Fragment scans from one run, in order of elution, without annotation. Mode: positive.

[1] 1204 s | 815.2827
184.112 280
309.185 225
311.216 187
383.331 233
481.316 186
527.437 247
555.344 197
557.404 185
571.380 264
583.504 259
625.682 223
627.471 188
637.253 191
683.445 197
684.847 227
685.554 507
699.446 185
725.430 449
727.789 303
741.718 271
755.611 999
769.482 209
771.580 267
772.824 247
779.433 189
797.064 629
797.785 626
799.256 770

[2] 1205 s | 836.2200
355.054 23
357.130 23
705.576 21
706.504 22
729.294 28
775.842 28
776.614 58
787.176 45
800.499 22
801.387 28
803.424 25
817.703 90
819.151 999
819.905 21

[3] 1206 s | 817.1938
221.155 38
549.188 20
563.016 27
595.053 31
608.979 32
623.130 132
697.058 276
711.085 944
725.686 37
727.094 999
728.776 37
784.333 31
785.219 500
799.173 285
800.085 22
801.226 92

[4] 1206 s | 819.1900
221.153 25
489.330 35
537.011 23
562.820 22
623.150 38
625.151 93
698.421 61
699.213 256
711.278 57
712.365 219
713.163 782
726.759 58
727.631 71
729.069 999
730.105 29
731.049 27
787.172 557
800.365 51
801.250 322
802.351 30
803.218 69

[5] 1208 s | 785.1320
118.903 36
147.066 263
149.045 927
167.055 152
184.074 322
207.033 86
221.085 933
225.043 272
239.096 262
281.052 192
284.746 39
285.012 51
299.062 135
341.019 191
344.979 57
355.070 99
359.031 94
369.876 41
400.986 436
415.035 61
418.994 149
452.146 43
460.951 110
475.007 140
534.971 999
557.276 42
608.991 403
641.503 40

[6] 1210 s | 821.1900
283.149 60
422.252 54
465.361 57
565.826 67
626.165 91
627.203 140
691.384 200
699.115 65
700.146 100
701.098 332
712.721 67
713.347 120
714.232 271
715.139 999
729.379 157
730.196 274
731.119 963
733.182 72
743.490 60
761.316 171
763.546 127
785.709 88
788.590 235
789.211 475
803.261 633
804.455 142
805.186 76
812.344 69

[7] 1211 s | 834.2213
429.043 22
591.479 28
697.227 34
711.216 30
727.307 91
785.293 97
799.307 47
801.062 37
815.849 119
817.159 999
817.788 60

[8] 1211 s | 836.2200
372.342 25
516.352 22
521.407 40
597.280 32
632.522 27
634.547 37
645.457 22
649.603 24
652.795 28
661.522 24
680.654 28
687.389 27
699.101 24
704.778 26
721.829 25
729.390 77
748.389 26
787.234 73
800.262 36
801.440 31
803.186 28
808.668 30
818.409 316
819.311 999

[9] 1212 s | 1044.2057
568.511 22
700.862 20
818.825 28
892.100 20
893.258 60
907.032 85
909.354 26
916.094 25
923.404 39
939.303 22
981.186 128
995.307 355
1011.173 999
1013.323 37
1028.756 50
1029.406 110

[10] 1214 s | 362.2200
99.054 155
101.127 112
111.152 87
113.133 109
123.086 135
137.147 36
139.162 38
141.163 49
157.042 132
181.208 33
205.200 33
230.242 31
232.257 44
243.069 41
249.127 31
259.237 35
270.301 29
271.242 42
299.197 64
302.153 142
303.133 44
304.369 37
306.113 25
316.350 32
326.281 36
327.265 127
344.256 342
345.199 999

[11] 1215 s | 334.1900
99.125 226
101.136 325
113.131 341
115.140 178
131.173 78
149.071 201
153.187 102
157.104 242
163.063 66
167.141 155
169.137 286
171.034 233
203.166 93
205.183 86
215.188 289
220.045 68
224.744 71
236.803 67
257.189 168
260.122 64
271.020 81
274.222 146
276.247 84
289.043 66
298.200 85
299.166 213
316.156 931
317.151 999

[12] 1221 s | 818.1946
327.255 127
475.736 113
513.407 114
596.068 409
613.415 134
629.719 167
684.941 121
687.366 141
688.563 141
697.559 169
712.328 176
728.294 202
729.387 262
730.102 423
731.162 207
744.355 165
757.661 509
758.600 427
759.871 169
768.813 120
769.434 280
772.706 117
774.235 161
782.612 192
783.633 391
799.863 643
800.777 823
801.848 999

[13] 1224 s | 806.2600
163.061 33
223.064 30
237.080 999
238.080 283
239.076 269
311.099 57
313.097 33

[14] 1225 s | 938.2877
147.066 42
149.045 142
177.043 27
188.901 29
207.030 43
221.085 70
223.064 95
225.043 95
225.275 32
237.080 686
264.161 27
266.999 180
281.051 313
285.010 382
294.978 27
299.062 186
341.018 490
355.071 999
359.029 336
369.342 27
415.040 48
429.092 116
438.738 29
440.352 28
510.650 29
527.030 28
573.046 27
934.748 27

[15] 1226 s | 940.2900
281.040 41
341.035 45
355.067 187
356.045 117
357.155 92
371.128 52
372.080 31
373.154 38
429.115 315
430.142 236
431.127 261
445.124 54
446.206 43
447.199 66
503.149 40
504.161 32
505.108 69
519.200 23
521.297 30
577.234 36
578.216 27
579.178 49
653.260 59
669.296 26
889.390 65
890.391 248
891.289 999
905.263 258

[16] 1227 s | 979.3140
221.129 153
305.120 135
329.279 126
479.566 137
481.208 126
489.262 141
607.371 173
629.244 157
659.395 212
669.198 132
671.465 215
709.255 169
733.360 285
735.223 134
755.896 210
757.387 231
773.387 161
835.577 187
851.839 142
865.690 372
891.047 999
907.564 161
919.168 269
934.736 139
943.468 397
951.213 188
959.909 248
961.391 160

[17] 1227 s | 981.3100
255.299 244
353.389 254
481.426 189
515.248 189
549.413 179
565.324 185
566.388 210
653.422 215
697.167 240
701.585 175
709.838 324
725.892 313
751.471 330
764.816 251
765.718 166
779.554 163
793.436 605
819.114 198
827.370 166
851.514 273
862.289 202
875.234 349
893.190 999
905.522 331
921.643 554
945.656 245
947.939 313
962.763 615

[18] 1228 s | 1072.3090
266.972 59
281.028 171
285.000 21
299.022 42
325.078 40
340.980 121
355.069 738
358.948 56
371.042 168
414.966 21
429.094 498
445.120 266
503.098 470
519.201 53
575.996 21
577.154 179
667.255 20
741.110 30
798.534 46
799.265 26
815.346 63
1020.586 49
1021.355 44
1034.629 28
1035.288 37
1035.905 116
1036.788 469
1037.439 999

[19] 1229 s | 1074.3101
267.029 55
281.093 70
298.930 35
341.098 48
342.098 36
355.082 294
356.067 131
357.071 75
371.176 104
372.251 45
429.153 187
430.138 125
431.244 126
445.127 61
446.158 47
447.238 35
503.148 112
504.178 124
505.129 171
519.308 33
577.343 37
578.220 41
579.165 44
817.327 39
1022.638 68
1037.576 82
1038.524 291
1039.289 999

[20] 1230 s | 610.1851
147.066 38
149.045 149
221.085 294
225.044 22
239.095 96
267.000 97
281.052 198
285.010 211
299.062 142
326.967 26
344.978 38
355.071 999
400.986 148
415.038 105
418.996 46
489.057 25

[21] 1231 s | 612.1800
147.066 58
149.045 227
221.085 375
222.085 117
223.081 135
239.095 112
241.092 43
267.000 94
268.997 76
281.052 183
282.052 87
283.049 144
285.010 221
286.010 108
287.007 158
299.062 143
300.063 62
301.059 102
355.071 679
356.072 479
357.069 999
400.985 67
401.986 73
402.984 180
415.037 47
416.038 51
417.036 133
420.994 66

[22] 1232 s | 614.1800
147.066 67
149.045 201
151.042 93
221.085 250
222.086 130
223.081 277
239.095 77
241.093 81
268.997 90
281.052 106
282.052 73
283.049 190
285.010 108
286.011 84
287.007 229
288.007 65
301.059 123
355.071 216
356.072 317
357.068 999
358.069 544
359.066 528
402.984 101
403.983 103
404.980 155
417.036 73
418.036 62
419.033 82

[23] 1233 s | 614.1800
221.113 23
223.053 33
281.024 21
282.036 21
283.081 59
355.099 176
356.136 296
357.108 999
358.097 500
359.075 637
373.190 59
374.089 25
375.123 29
580.314 20
581.173 110
596.376 22
597.172 69

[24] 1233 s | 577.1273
123.951 41
147.066 179
149.045 641
167.055 59
169.007 38
221.085 999
225.044 72
239.095 295
266.999 116
281.051 516
281.276 45
285.010 286
285.255 44
299.062 362
326.966 105
344.978 153
355.071 568
387.402 37
400.986 634
412.469 38
415.038 190
418.998 182

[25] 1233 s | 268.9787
136.013 9
153.867 8
248.192 9
252.964 12
254.969 8
268.979 999

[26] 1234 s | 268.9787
123.141 146
127.163 51
149.035 23
157.162 34
165.192 54
167.095 84
169.204 71
171.184 50
187.135 33
195.137 60
209.173 127
211.086 201
226.171 24
233.125 269
233.773 28
241.181 51
251.185 999
254.936 38

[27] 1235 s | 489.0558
147.066 53
149.045 170
400.985 999
418.996 348
489.054 51

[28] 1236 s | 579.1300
221.084 999
222.094 300
223.178 441
239.070 186
241.211 75
252.031 51
265.076 83
281.061 282
282.013 98
283.041 275
297.174 58
298.835 65
301.176 61
305.245 58
355.152 671
356.080 293
357.092 890
416.201 197
417.148 718
479.349 64
491.232 466
519.329 68
521.479 65
543.635 106
560.682 88
561.489 190
562.401 50
570.939 69

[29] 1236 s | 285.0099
95.086 73
97.107 45
111.133 74
123.048 129
129.013 49
161.189 47
166.111 61
168.212 52
177.166 41
183.118 105
191.170 78
197.205 106
201.170 138
203.164 41
208.167 46
211.195 236
213.030 50
239.204 204
240.161 51
241.154 99
242.257 52
243.172 215
249.280 187
253.200 51
257.020 47
266.284 101
267.255 799
268.929 999

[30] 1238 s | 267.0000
123.081 6
169.086 7
250.968 23
267.000 999

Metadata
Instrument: LTQ Velos ETD
Run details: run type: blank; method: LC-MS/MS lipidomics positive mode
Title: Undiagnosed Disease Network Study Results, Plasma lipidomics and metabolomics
